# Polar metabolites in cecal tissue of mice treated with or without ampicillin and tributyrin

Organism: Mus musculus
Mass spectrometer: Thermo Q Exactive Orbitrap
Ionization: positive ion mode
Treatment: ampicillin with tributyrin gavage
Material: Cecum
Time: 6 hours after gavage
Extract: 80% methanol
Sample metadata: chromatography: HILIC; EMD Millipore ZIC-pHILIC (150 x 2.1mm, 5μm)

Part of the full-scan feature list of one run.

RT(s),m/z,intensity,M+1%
822,404.168,7.0e4,-
822,440.177,1.3e5,19
822,810.134,1.2e5,30
824,323.127,4.3e5,11
824,276.196,3.5e5,-
824,118.079,2.5e5,-
824,368.060,1.7e5,-
824,194.118,1.6e5,-
824,232.081,1.4e5,-
824,117.102,1.3e5,-
824,367.164,1.3e5,-
824,210.076,1.1e5,-
824,287.124,9.0e4,-
824,370.059,9.0e4,-
824,188.128,8.7e4,-
824,158.118,8.2e4,-
824,308.091,8.0e4,-
824,521.134,7.1e4,25
825,162.076,8.2e5,-
825,239.139,6.8e5,-
825,92.016,2.9e5,-
825,264.108,2.6e5,28
825,366.063,2.5e5,-
825,259.092,2.3e5,-
825,124.039,1.5e5,-
825,294.118,1.4e5,-
825,261.108,1.3e5,-
825,185.056,1.3e5,-
825,402.040,9.7e4,-
825,332.097,9.3e4,-
825,144.066,8.8e4,-
825,169.036,8.5e4,-
825,214.099,6.9e4,-
825,192.050,6.8e4,-
827,102.128,4.1e5,-
827,328.114,3.6e5,18
827,224.113,2.5e5,-
827,304.161,2.2e5,-
827,348.129,2.2e5,-
827,228.098,1.5e5,-
